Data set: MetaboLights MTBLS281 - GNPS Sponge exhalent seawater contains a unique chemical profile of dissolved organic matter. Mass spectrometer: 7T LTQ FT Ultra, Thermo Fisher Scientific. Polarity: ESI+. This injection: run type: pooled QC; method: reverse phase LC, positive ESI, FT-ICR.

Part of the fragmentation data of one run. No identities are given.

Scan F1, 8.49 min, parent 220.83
strong (>30%): 202.027 203.046
medium (5-30%): 174.100 174.941 176.186 177.051 178.020 179.107 188.045 192.091 193.053 203.991 205.045
weak (<5%): 161.049 162.135 164.090 164.936 189.140 191.074 211.022 212.097

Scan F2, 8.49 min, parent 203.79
strong (>30%): 184.976 186.055
medium (5-30%): 111.083 126.017 148.152 158.068 159.100 160.023 161.025 162.066 167.989 171.971 173.988 175.115 175.979 187.005 188.234 189.059
weak (<5%): 113.884 121.996 133.096 138.022 142.135 144.088 145.077 147.065 157.118 163.061

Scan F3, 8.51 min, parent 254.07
strong (>30%): 147.990 162.004 166.020 235.145 236.023
medium (5-30%): 87.965 101.967 113.933 129.892 144.069 164.063 170.053 179.951 190.210 194.064 208.188 210.103 218.024 219.241 220.117 225.111 226.118 237.113
weak (<5%): 198.116 207.127 212.096 217.093 222.089

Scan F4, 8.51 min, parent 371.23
strong (>30%): 133.004 176.983 327.187 352.246 353.024 354.111
medium (5-30%): 221.060 239.117 265.043 283.100 309.170 310.060 311.100 325.140 326.250 328.240 334.235 335.069 339.010 361.957
weak (<5%): 291.262 296.205 307.048 308.058 313.291 324.146 342.178 343.194

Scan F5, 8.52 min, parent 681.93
strong (>30%): 663.139 664.188
medium (5-30%): 595.264 601.261 609.333 621.221 623.330 627.303 628.039 629.107 637.104 638.275 645.130 646.207 649.195 672.192
weak (<5%): 287.729 553.672 584.265 592.330 605.006 617.026 619.215 622.125 636.230 650.215 672.734 673.497

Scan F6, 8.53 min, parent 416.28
strong (>30%): 371.120 398.114
medium (5-30%): 216.101 372.170 380.958 399.098
weak (<5%): 177.062 327.172 353.122 354.136 370.142 373.130 380.106 384.247 406.828

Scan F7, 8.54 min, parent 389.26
strong (>30%): 371.109 372.213
medium (5-30%): 327.199 343.177 344.185 345.206 346.083 353.032
weak (<5%): 273.302 316.259 326.235 329.160 330.232 354.071 357.100 359.273 361.196 379.791 380.827

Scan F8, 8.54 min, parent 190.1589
strong (>30%): 119.964 121.029 162.106 172.033
medium (5-30%): 133.951 135.110 143.942 145.971 148.084 148.930 161.029 173.017 175.034
weak (<5%): 106.080 107.026 122.136 131.963 147.095 154.047

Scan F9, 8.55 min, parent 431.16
strong (>30%): 412.271 413.196
medium (5-30%): 369.227 370.406 385.078 386.192 387.189 388.227 395.198 402.193 414.119
weak (<5%): 229.242 232.122 302.291 342.250 343.148 351.149 366.976 367.968 377.274 384.123 394.054 396.001 398.952 400.026 403.214 404.171 415.096

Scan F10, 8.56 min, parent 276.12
strong (>30%): 174.080 258.134
medium (5-30%): 143.001 190.173 202.081 203.085 216.157 217.169 230.071 232.123 234.081 240.134 244.090 248.115 257.082 259.132
weak (<5%): 160.001 162.082 176.164 188.032 204.150 214.084 218.133 229.085 231.126 233.051 247.229 261.135

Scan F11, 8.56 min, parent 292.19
strong (>30%): 248.187 274.106
medium (5-30%): 190.115 206.233 218.152 230.127 232.195 246.184 256.103 260.144 273.166 275.078
weak (<5%): 160.087 161.867 176.112 188.165 192.212 222.215 228.192 234.054 235.990 247.011 249.267 250.150 257.228 262.144 263.153 264.257

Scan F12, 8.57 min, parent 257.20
strong (>30%): 156.096 198.078 239.057
medium (5-30%): 83.900 211.049 213.073 240.107
weak (<5%): 114.029 126.016 144.048 168.992 180.143 195.003 197.022 215.167 221.089 229.219 238.211

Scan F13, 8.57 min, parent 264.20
strong (>30%): 246.083
medium (5-30%): 203.138 204.086 205.127 208.093 218.079 220.092 222.054 232.176 236.207 247.062
weak (<5%): 138.104 150.093 159.088 164.141 176.040 178.087 190.208 191.926 194.226 201.137 202.208 206.172 216.002 219.064 228.285 234.174

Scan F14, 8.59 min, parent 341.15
strong (>30%): 100.029 296.119 323.131
medium (5-30%): 295.145 297.157 305.173 309.217 322.247 324.134
weak (<5%): 241.993 251.138 277.178 278.012 279.189 280.147 281.129 282.199 294.305 298.276 304.209 313.142 318.362 332.019

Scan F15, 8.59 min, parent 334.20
strong (>30%): 316.124 334.198
medium (5-30%): 272.182 274.142 288.160 290.192 298.167 317.103
weak (<5%): 139.986 175.957 190.230 204.159 220.164 234.134 260.129 270.123 273.238 276.119 289.078 302.268 306.245

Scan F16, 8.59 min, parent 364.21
strong (>30%): 346.134
medium (5-30%): 302.101 304.105 318.099 319.182 320.125 328.158 329.051 345.136 347.051
weak (<5%): 247.140 251.178 260.195 273.998 276.206 289.328 290.277 292.222 300.153 301.121 303.172 305.240 310.248 317.238 321.204 332.173 333.198 336.214

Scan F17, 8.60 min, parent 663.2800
strong (>30%): 645.142
medium (5-30%): 601.349 618.105 619.207 620.334 627.483 628.072 631.307 640.596 644.409 646.157 651.076
weak (<5%): 503.282 576.215 583.216 591.000 600.723 603.293 609.002 616.984 622.711 626.373 626.954 630.341 632.249 641.198 648.852 653.614

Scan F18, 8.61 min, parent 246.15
strong (>30%): 215.111
medium (5-30%): 228.048
weak (<5%): 200.040 229.028

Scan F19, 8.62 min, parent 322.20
strong (>30%): 304.137
medium (5-30%): 206.132 224.085 260.155 262.146 276.102 278.141 286.103 305.058
weak (<5%): 189.136 220.046 241.148 248.118 250.171 258.120 268.136 280.131 287.099 290.025 294.112 312.874

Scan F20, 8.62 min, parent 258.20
strong (>30%): 156.016 198.065 239.107
medium (5-30%): 83.865 144.085 157.051 199.089 240.152
weak (<5%): 114.027 180.090

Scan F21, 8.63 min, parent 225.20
strong (>30%): 128.074 130.055
medium (5-30%): 129.060 131.088 207.095
weak (<5%): 85.911 153.096 208.105

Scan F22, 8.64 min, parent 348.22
strong (>30%): 274.185 330.124
medium (5-30%): 216.117 275.173 284.184 286.179 288.202 289.203 302.155 303.231 304.178 312.137 313.203 329.231 331.134
weak (<5%): 243.990 246.295 248.186 250.208 261.997 287.078 290.312 316.221 317.251 318.265 319.213 320.187 339.353

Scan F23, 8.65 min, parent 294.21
strong (>30%): 250.204 276.132
medium (5-30%): 230.147 234.163 248.148 252.228 258.107 262.079 277.101
weak (<5%): 117.068 119.023 128.154 176.210 177.040 215.062 220.071 232.247 249.198 251.162 266.094 275.191

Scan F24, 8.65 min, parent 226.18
strong (>30%): 180.073 208.062
medium (5-30%): 128.096 129.128 130.086 131.103 132.106 150.056 152.053 156.010 166.090 167.017 170.157 209.201 216.874
weak (<5%): 112.016 126.020 151.039 162.195 164.099 168.196 182.065 184.123 190.178 191.058 194.128 198.160 203.157

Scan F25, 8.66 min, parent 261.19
strong (>30%): 156.045 157.087 218.143 219.049 243.149
medium (5-30%): 215.103 217.152 242.228 244.113
weak (<5%): 175.083 200.108 201.002 202.152 203.073 205.075 216.180 233.059

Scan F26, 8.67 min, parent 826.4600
strong (>30%): 411.172 623.232
medium (5-30%): 605.280 614.097 782.257 790.190 808.194 809.062
weak (<5%): 393.220 765.196 799.856 807.499

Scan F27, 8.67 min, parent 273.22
strong (>30%): 99.979 214.071 227.087 255.061
medium (5-30%): 137.948 145.946 212.057 213.019 228.111 229.195 230.113 231.130 232.128 237.074 244.075 245.084 256.003 258.130
weak (<5%): 83.020 134.960 189.107 200.198 201.075 211.025 217.012 243.139 258.927 263.883

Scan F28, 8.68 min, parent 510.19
strong (>30%): 492.209
medium (5-30%): 448.218 464.164 466.135 474.201 475.055 478.098 491.326 493.175 500.686
weak (<5%): 422.255 424.165 430.149 432.123 449.373 450.044 451.215 456.152 460.220 465.133 469.509 482.225 487.661 501.661

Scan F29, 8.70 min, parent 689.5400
strong (>30%): 671.188 672.235
medium (5-30%): 431.969 525.673 613.110 617.826 627.386 635.003 636.059 644.238 645.100 646.338 653.066 653.983 657.167 666.633 670.562 673.106 674.361 679.910
weak (<5%): 543.621 566.440 615.310 625.166 625.741 628.416 643.356 658.304

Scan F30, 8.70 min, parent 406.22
strong (>30%): 360.209 388.188
medium (5-30%): 344.257 346.242 349.213 361.188 362.237 370.116 370.946 378.213 389.183 397.046
weak (<5%): 260.046 306.276 317.108 318.286 331.055 332.151 335.332 342.055 345.062 347.215 348.224 363.189 374.124 375.102 376.250 387.271

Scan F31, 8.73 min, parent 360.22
strong (>30%): 342.123 343.116
medium (5-30%): 216.072 274.074 286.147 298.152 299.212 300.188 313.227 314.235 315.215 316.243 324.189 325.140 332.130 341.196 350.986
weak (<5%): 176.210 214.147 228.074 287.237 288.133 296.134 297.182 301.155 317.221 328.118 329.347

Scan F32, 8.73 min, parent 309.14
strong (>30%): 248.189 290.238 291.145
medium (5-30%): 247.072 249.125 262.095 263.122 264.190 265.182 272.968 277.142 281.010 292.074
weak (<5%): 206.008 221.122 222.220 230.123 231.178 244.144 245.096 246.178 250.208 272.099 276.062 278.042 279.102 280.170 300.134

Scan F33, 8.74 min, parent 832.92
strong (>30%): 788.227 814.207 815.250
medium (5-30%): 402.375 441.106 473.912 502.381 530.319 556.674 561.853 635.206 704.116 741.484 752.461 760.221 770.473 772.394 773.157 789.142 791.998 796.031 797.019 800.289 803.372 813.684 816.299 820.688 823.371

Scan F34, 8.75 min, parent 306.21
strong (>30%): 288.114
medium (5-30%): 147.027 189.042 207.145 232.086 244.227 246.159 260.111 261.007 262.146 270.017 271.100 278.198 287.285 289.118 297.036
weak (<5%): 99.960 190.040 218.119 220.024 233.140 235.025 243.172 245.150 247.068 248.273 263.036 274.168

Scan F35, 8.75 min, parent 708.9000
strong (>30%): 664.213 673.121 690.171 691.112
medium (5-30%): 340.155 419.474 628.715 644.093 647.125 654.355 655.188 656.350 661.980 663.378 665.260 668.092 672.285 677.127 681.522 692.253 692.990 698.915
weak (<5%): 555.848 576.567 582.455 590.314 602.259 669.678

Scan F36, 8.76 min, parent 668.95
strong (>30%): 625.171 650.208 651.195
medium (5-30%): 569.423 607.219 615.087 623.170 624.166 632.264 633.130 636.309 636.994 639.364 652.065 659.989
weak (<5%): 517.517 522.074 565.149 583.296 587.147 590.243 591.189 593.685 604.045 605.480 606.096 609.222 634.138

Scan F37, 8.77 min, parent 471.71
strong (>30%): 453.179 454.124
medium (5-30%): 409.069 410.151 411.145 425.103 426.203 427.151 428.197 435.107 436.148 437.193 439.074 455.143
weak (<5%): 344.057 349.296 384.211 391.225 392.330 407.149 408.116 412.194 418.087 419.109 440.028 443.163 462.040 462.857

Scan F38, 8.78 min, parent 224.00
strong (>30%): 128.003 129.998 205.034 206.003
medium (5-30%): 136.973 148.125 149.057 150.188 163.023 164.985 177.170 178.065 179.981 181.205 183.025 191.970 195.997 207.040
weak (<5%): 95.031 134.932 164.002 166.081 179.198 182.155 188.148 191.089 195.127 207.811

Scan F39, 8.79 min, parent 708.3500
strong (>30%): 690.233
medium (5-30%): 628.176 646.263 648.384 664.185 672.175 673.049 689.726 691.326
weak (<5%): 544.518 546.228 573.144 585.088 614.173 619.205 623.189 633.687 636.003 637.254 653.817 658.367 661.759 662.560 665.080 666.069 667.290 686.494 696.041

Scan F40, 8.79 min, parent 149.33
strong (>30%): 105.927 107.048 107.873 120.849 131.163
medium (5-30%): 81.047 93.066 95.000 102.943 128.921 132.089 133.130
weak (<5%): 75.049 133.917

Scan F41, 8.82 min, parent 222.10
strong (>30%): 148.015 203.101 204.093
medium (5-30%): 87.874 116.095 129.935 161.968 176.101 178.053 180.066 205.042
weak (<5%): 97.976 102.100 144.107 150.052 152.115 163.136 164.061 177.130 179.190 190.137 194.100 207.169

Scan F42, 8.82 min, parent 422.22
strong (>30%): 386.176 404.193
medium (5-30%): 192.052 340.124 358.204 360.245 368.195 376.164 378.159 387.139 403.230 405.117
weak (<5%): 216.079 248.122 304.117 322.077 341.244 362.346 363.120 364.335 377.085 379.209 394.052

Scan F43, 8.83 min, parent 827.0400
strong (>30%): 791.109 808.209 809.132
medium (5-30%): 529.290 537.252 623.377 628.482 664.265 689.595 764.336 765.103 767.438 781.324 782.273 783.148 790.267 795.374 802.293 809.748 817.372
weak (<5%): 508.521 542.361 634.169 745.649 766.191 786.744 789.719 799.589

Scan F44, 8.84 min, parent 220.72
strong (>30%): 202.123 203.079
weak (<5%): 174.048 176.046 177.077 178.029 179.110 188.186 193.084

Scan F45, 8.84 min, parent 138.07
strong (>30%): 95.922 109.996 120.060
medium (5-30%): 81.953 95.078 96.857 111.067 117.054 120.964
weak (<5%): 71.995 94.123 106.033

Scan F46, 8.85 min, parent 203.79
strong (>30%): 175.063 185.058 186.038
medium (5-30%): 126.056 146.094 157.969 159.065 160.081 161.104 162.007 167.982 173.023 176.037 187.062 188.064 189.105
weak (<5%): 91.066 129.999 134.130 144.084 147.096 155.132 156.048 157.048 171.071 172.094 173.993 180.868

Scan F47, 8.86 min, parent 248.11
strong (>30%): 229.125 230.041

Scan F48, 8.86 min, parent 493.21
strong (>30%): 247.073 475.115
medium (5-30%): 228.976 449.136 457.159 476.159
weak (<5%): 431.196 438.927 447.121 461.286 466.255 474.304

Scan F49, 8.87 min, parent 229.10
strong (>30%): 167.970 201.079 210.936
medium (5-30%): 98.939 126.971 141.021 151.046 152.098 166.998 169.010 184.065 185.056 186.026 187.127 193.039 195.170 210.098 212.008
weak (<5%): 96.939 108.105 124.964 144.878 147.001 149.981 170.024 183.134 192.201 194.037

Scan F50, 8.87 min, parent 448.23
strong (>30%): 430.171 431.250
medium (5-30%): 211.175 220.061 221.185 356.292 366.195 384.208 386.225 388.243 394.292 402.126 403.120 404.158 405.100 412.120 412.861 416.194 420.319 429.265 438.823
weak (<5%): 248.130 348.217 368.256 374.337 385.176 395.251 413.388

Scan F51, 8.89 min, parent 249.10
strong (>30%): 231.016
medium (5-30%): 230.085
weak (<5%): 162.025 205.133 217.165 229.039 233.107
